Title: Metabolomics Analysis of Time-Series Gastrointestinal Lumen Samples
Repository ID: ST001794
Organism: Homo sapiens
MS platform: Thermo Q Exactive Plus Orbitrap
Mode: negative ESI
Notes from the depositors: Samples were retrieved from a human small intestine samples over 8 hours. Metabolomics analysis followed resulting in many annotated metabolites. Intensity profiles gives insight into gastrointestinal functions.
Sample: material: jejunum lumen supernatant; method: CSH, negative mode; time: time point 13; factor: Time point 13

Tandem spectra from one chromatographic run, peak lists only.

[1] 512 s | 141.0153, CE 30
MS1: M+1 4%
# tall, >50%
70.3292 94.6834 100.8261 120.9979 124.2672 126.5758

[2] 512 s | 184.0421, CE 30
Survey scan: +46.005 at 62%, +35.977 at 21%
# tall, >50%
184.0421
# short, <10%
76.9684 94.9791 166.0318

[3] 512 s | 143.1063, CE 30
# tall, >50%
143.1063
# medium, 10-50%
75.0213 124.9844 140.0466

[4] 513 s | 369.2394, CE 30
# tall, >50%
82.9792 241.1497 264.8345 315.7502

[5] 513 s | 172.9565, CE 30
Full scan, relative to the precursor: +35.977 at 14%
# tall, >50%
154.9458
# medium, 10-50%
172.9565
# short, <10%
76.9683 154.9151

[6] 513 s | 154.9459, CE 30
# tall, >50%
154.9458
# short, <10%
72.9915 94.9791 131.1136

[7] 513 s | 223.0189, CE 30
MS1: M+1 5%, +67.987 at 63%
# tall, >50%
141.0153
# short, <10%
99.0050 112.9819 121.9945 129.0834 141.0507

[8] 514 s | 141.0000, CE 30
# tall, >50%
89.1108 98.0075 124.8491 126.6616

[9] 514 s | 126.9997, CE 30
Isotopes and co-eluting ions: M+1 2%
# tall, >50%
120.4600 121.7227

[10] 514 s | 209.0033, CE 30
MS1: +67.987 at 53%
# tall, >50%
126.9997
# medium, 10-50%
141.0154
# short, <10%
72.0267 84.9891 166.9830

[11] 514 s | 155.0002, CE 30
# tall, >50%
72.9915
# short, <10%
119.9548

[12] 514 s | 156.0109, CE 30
# tall, >50%
156.0110
# medium, 10-50%
92.0490
# short, <10%
78.9718 79.9795
